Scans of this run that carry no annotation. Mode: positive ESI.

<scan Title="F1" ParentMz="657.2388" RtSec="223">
<mz_array>487.290 487.215 403.240 373.256 357.119 347.147 344.106 343.103 313.097 298.153 287.247 279.125 246.026 236.982 221.081 200.064 182.056 181.051 156.987 142.032 138.031 123.011</mz_array>
<intensity_array>32 20 18 25 19 17 19 40 18 23 25 21 25 22 18 20 18 100 16 20 26 19</intensity_array>
</scan>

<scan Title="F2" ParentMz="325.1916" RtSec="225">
<mz_array>325.195 323.191 323.152 306.208 306.176 295.055 286.276 263.098 241.019 230.072 227.156 219.011 214.154 211.100 205.189 205.166 195.844 187.114 179.067 151.037 107.080 79.941</mz_array>
<intensity_array>100 72 84 37 39 37 34 38 50 47 42 34 42 49 34 37 41 37 40 38 33 37</intensity_array>
</scan>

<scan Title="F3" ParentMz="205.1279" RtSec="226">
<mz_array>205.129 203.119 197.877 189.123 178.118 165.074 155.130 145.015 83.057</mz_array>
<intensity_array>100 34 13 26 25 16 22 25 17</intensity_array>
</scan>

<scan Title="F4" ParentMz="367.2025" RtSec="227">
<mz_array>365.658 365.191 365.137 349.200 309.175 309.164 309.137 293.140 291.161 268.123 265.151 251.140 244.114 237.261 235.132 230.815 203.088 199.100 193.127 135.077 133.097 125.097</mz_array>
<intensity_array>15 43 100 15 15 16 16 28 28 15 16 38 14 17 16 17 15 17 19 17 17 17</intensity_array>
</scan>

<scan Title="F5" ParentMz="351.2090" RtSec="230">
<mz_array>349.200 349.159 334.202 333.242 325.677 305.157 303.168 293.181 289.122 273.142 267.140 258.054 255.115 243.156 235.094 233.131 192.939 161.066 154.130 147.113 125.097 105.071</mz_array>
<intensity_array>86 100 57 48 50 54 42 72 47 49 49 43 45 44 68 48 50 50 66 44 50 52</intensity_array>
</scan>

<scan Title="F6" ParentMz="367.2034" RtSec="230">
<mz_array>367.209 365.689 365.197 365.138 352.186 351.089 347.183 313.093 309.164 293.145 291.156 265.130 251.127 245.143 205.135 203.110 193.160 168.069 166.083 140.082 134.848 128.987</mz_array>
<intensity_array>100 8 31 42 9 7 8 8 18 10 22 11 33 9 8 8 8 8 9 9 8 9</intensity_array>
</scan>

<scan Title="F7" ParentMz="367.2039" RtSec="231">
<mz_array>365.189 365.137 364.054 351.135 350.027 349.193 347.188 329.181 325.095 321.106 310.198 309.174 284.300 259.161 251.128 247.129 233.117 193.841 170.989 151.115 107.086 84.077</mz_array>
<intensity_array>48 100 18 19 17 25 18 24 21 17 17 21 19 18 34 17 18 20 20 20 26 17</intensity_array>
</scan>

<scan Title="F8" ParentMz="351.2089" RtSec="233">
<mz_array>349.196 349.162 329.066 317.199 297.185 296.098 293.358 293.140 279.152 273.096 263.066 235.098 229.076 217.162 207.135 205.092 203.124 202.152 193.932 175.115 129.852 121.065</mz_array>
<intensity_array>100 31 32 34 31 31 32 34 35 32 33 75 31 30 32 37 31 40 31 31 32 42</intensity_array>
</scan>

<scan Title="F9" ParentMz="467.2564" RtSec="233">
<mz_array>467.262 465.288 465.244 453.224 449.252 448.280 405.228 399.058 369.145 351.130 351.092 347.154 269.144 255.118 236.299 235.095 227.057 219.087 181.065 177.115 137.057 113.053</mz_array>
<intensity_array>100 37 35 27 24 32 27 26 25 28 33 25 27 27 24 28 30 27 27 31 26 26</intensity_array>
</scan>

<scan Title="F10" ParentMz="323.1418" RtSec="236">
<mz_array>321.203 321.168 321.137 321.131 317.096 305.174 303.102 296.212 289.180 249.158 240.973 234.157 217.036 205.084 164.060 160.112 153.126 149.113 141.071 127.107 96.023 85.964</mz_array>
<intensity_array>53 99 72 55 52 49 48 59 100 73 71 63 48 52 57 61 49 60 79 49 64 48</intensity_array>
</scan>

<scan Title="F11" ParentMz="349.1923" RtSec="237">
<mz_array>347.181 347.136 346.314 332.371 332.146 331.186 319.654 310.121 297.072 293.877 293.171 289.134 275.850 271.091 261.181 218.040 189.134 180.209 175.095 173.125 147.079 107.047</mz_array>
<intensity_array>100 37 38 36 50 45 37 39 53 37 37 41 62 47 45 47 41 70 35 41 35 46</intensity_array>
</scan>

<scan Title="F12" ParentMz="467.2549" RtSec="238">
<mz_array>467.259 465.251 465.217 426.044 411.225 407.151 398.070 376.158 365.222 355.200 353.125 336.207 331.186 317.168 309.197 301.711 263.092 251.128 248.169 208.248 161.048 110.065</mz_array>
<intensity_array>82 100 68 26 24 28 27 30 25 24 26 31 26 24 24 24 26 43 29 32 28 25</intensity_array>
</scan>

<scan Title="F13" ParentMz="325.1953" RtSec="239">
<mz_array>323.254 323.182 307.124 293.143 291.193 291.138 286.283 285.269 284.052 267.280 251.204 251.165 241.096 225.154 210.065 208.087 207.138 207.098 193.118 161.095 127.082 107.084</mz_array>
<intensity_array>23 32 26 22 20 30 22 22 35 27 30 100 22 23 30 21 23 20 20 21 28 23</intensity_array>
</scan>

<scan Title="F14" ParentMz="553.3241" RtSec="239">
<mz_array>553.331 551.765 551.323 550.279 506.200 491.129 449.693 437.258 349.204 278.092 267.160 264.133 253.144 237.108 233.110 229.083 211.104 207.061 147.122 143.109 137.060 134.980</mz_array>
<intensity_array>70 35 100 50 31 40 32 33 40 33 48 39 33 30 31 33 35 30 31 31 29 30</intensity_array>
</scan>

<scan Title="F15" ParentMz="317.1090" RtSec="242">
<mz_array>315.185 315.113 311.148 288.064 285.092 281.250 281.170 275.189 273.139 271.169 267.165 251.097 215.076 197.010 189.128 187.035 155.001 149.135 149.065 137.104 107.047 100.064</mz_array>
<intensity_array>69 73 73 78 66 87 78 67 61 56 66 100 53 69 52 80 61 70 64 80 52 95</intensity_array>
</scan>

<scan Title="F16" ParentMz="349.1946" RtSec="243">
<mz_array>349.197 347.214 347.177 332.196 331.214 317.139 305.355 303.150 297.158 295.222 293.174 290.132 261.094 257.163 235.126 233.076 165.127 157.094 138.911 133.863 121.102 94.127</mz_array>
<intensity_array>100 21 33 19 21 18 18 24 18 18 25 24 19 18 24 20 21 24 22 22 23 22</intensity_array>
</scan>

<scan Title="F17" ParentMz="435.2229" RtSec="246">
<mz_array>433.253 433.220 432.728 431.409 417.278 414.269 400.132 389.190 387.106 379.189 379.147 293.170 283.156 265.107 263.163 258.080 254.057 249.189 140.834 135.116 132.893 109.073</mz_array>
<intensity_array>89 81 62 65 84 65 59 59 56 58 77 56 67 100 76 54 54 71 65 59 54 57</intensity_array>
</scan>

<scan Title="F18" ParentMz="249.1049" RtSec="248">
<mz_array>247.095 235.954 235.260 234.867 229.158 223.166 219.061 214.012 205.152 196.059 187.139 186.236 182.063 178.099 151.079 144.142 140.917 116.062 112.030 107.049 103.051 89.919</mz_array>
<intensity_array>69 75 66 76 58 25 58 64 58 71 73 64 88 68 100 56 61 51 69 59 85 81</intensity_array>
</scan>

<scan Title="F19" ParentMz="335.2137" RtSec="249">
<mz_array>333.169 333.133 317.206 315.217 305.766 303.130 303.106 299.168 291.167 263.144 254.153 227.135 217.159 207.104 193.118 169.074 167.069 131.084 130.847 123.044 109.066 95.128</mz_array>
<intensity_array>63 60 78 51 54 94 46 54 68 60 72 52 57 100 68 48 69 58 58 68 82 68</intensity_array>
</scan>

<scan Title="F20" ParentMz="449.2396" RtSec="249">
<mz_array>447.201 431.234 429.233 417.106 369.235 335.196 319.201 309.186 287.163 287.136 277.147 276.207 274.130 267.153 263.153 261.159 249.104 245.133 244.159 217.142 163.146 123.038</mz_array>
<intensity_array>62 73 61 48 48 53 50 51 56 60 54 49 61 48 74 53 49 100 47 47 51 51</intensity_array>
</scan>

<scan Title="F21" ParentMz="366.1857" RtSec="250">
<mz_array>364.301 351.212 350.198 347.084 344.116 333.180 323.257 316.320 293.216 292.197 267.156 265.135 245.106 243.134 211.127 211.101 168.066 157.024 135.074 107.086 105.870 95.089</mz_array>
<intensity_array>80 67 70 100 76 70 65 92 73 64 64 64 82 61 65 70 61 64 67 67 61 92</intensity_array>
</scan>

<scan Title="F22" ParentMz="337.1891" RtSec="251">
<mz_array>335.225 335.187 335.133 329.864 328.654 320.172 319.176 317.858 277.136 261.188 258.726 228.080 224.995 223.121 221.148 221.122 202.062 151.073 145.067 142.078 118.068 103.097</mz_array>
<intensity_array>64 100 44 46 51 50 45 75 45 45 52 56 50 44 51 60 50 75 44 46 46 60</intensity_array>
</scan>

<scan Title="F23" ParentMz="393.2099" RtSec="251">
<mz_array>391.265 391.205 377.254 377.223 377.184 340.191 335.188 317.326 294.176 293.201 286.050 281.137 263.082 261.152 215.809 209.133 207.912 194.992 171.101 162.060 142.084 107.086</mz_array>
<intensity_array>50 100 51 51 46 42 42 46 54 48 61 89 42 57 66 49 46 57 48 46 42 58</intensity_array>
</scan>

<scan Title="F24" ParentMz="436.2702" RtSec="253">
<mz_array>436.272 433.252 419.241 417.245 416.232 401.292 399.205 390.036 377.231 359.998 359.130 355.184 352.115 327.086 309.164 261.107 248.122 231.133 191.038 165.091 143.082 121.076</mz_array>
<intensity_array>100 67 40 42 39 40 44 38 38 47 46 39 50 50 42 40 42 40 49 40 50 40</intensity_array>
</scan>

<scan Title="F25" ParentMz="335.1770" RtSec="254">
<mz_array>333.197 333.164 333.107 317.179 299.175 279.235 275.146 270.098 236.134 229.939 226.092 221.812 219.102 199.895 195.101 193.116 177.057 169.066 143.085 128.064 105.030 95.083</mz_array>
<intensity_array>100 90 47 54 51 48 52 46 46 44 65 62 44 44 54 41 52 54 48 49 54 43</intensity_array>
</scan>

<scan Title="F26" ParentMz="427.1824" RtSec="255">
<mz_array>425.289 425.216 425.172 398.212 390.917 388.109 360.274 345.913 343.198 325.067 308.074 303.122 295.188 285.089 266.106 230.165 223.133 201.118 194.870 141.090 139.080 105.032</mz_array>
<intensity_array>40 100 27 29 34 35 28 26 28 33 33 29 50 27 30 31 29 32 34 28 29 38</intensity_array>
</scan>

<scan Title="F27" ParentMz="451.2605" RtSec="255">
<mz_array>451.263 449.302 449.251 449.211 435.008 431.206 383.808 369.164 333.165 270.108 255.175 245.137 233.161 207.104 197.130 167.077 164.083 159.079 137.071 123.117 114.847 105.071</mz_array>
<intensity_array>100 29 73 44 32 26 32 28 28 27 32 36 31 26 27 34 26 31 42 36 30 27</intensity_array>
</scan>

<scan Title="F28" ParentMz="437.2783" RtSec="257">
<mz_array>437.283 435.265 435.150 434.266 420.242 419.261 403.148 388.109 384.709 369.956 356.168 335.152 325.189 319.269 267.156 231.042 224.139 180.110 173.159 157.107 155.112 107.047</mz_array>
<intensity_array>100 66 16 17 17 19 17 23 23 20 17 18 21 17 17 18 16 23 17 20 20 22</intensity_array>
</scan>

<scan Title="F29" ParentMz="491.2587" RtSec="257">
<mz_array>489.273 473.243 459.786 445.722 427.231 415.818 393.121 335.174 304.056 297.130 286.192 267.149 263.150 251.100 245.137 228.081 213.110 185.828 177.006 167.074 161.063 80.996</mz_array>
<intensity_array>67 94 67 100 67 69 67 70 73 73 89 69 66 98 73 77 73 69 72 73 75 67</intensity_array>
</scan>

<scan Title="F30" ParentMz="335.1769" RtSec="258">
<mz_array>333.165 319.180 289.085 278.185 274.938 267.169 261.165 259.088 252.148 243.796 233.110 212.100 206.972 195.098 175.074 159.084 149.057 147.030 137.092 137.060 122.090 101.063</mz_array>
<intensity_array>87 56 70 51 51 67 52 51 67 79 65 70 83 54 56 57 87 100 51 70 62 52</intensity_array>
</scan>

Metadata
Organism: Homo sapiens
Instrument: maXis
Sample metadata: method: electrospray ionization (positive), C18 reverse phase, maXis Impact; extract: ethanol-water (1:1); material: skin swab; clinical group: healthy
Study: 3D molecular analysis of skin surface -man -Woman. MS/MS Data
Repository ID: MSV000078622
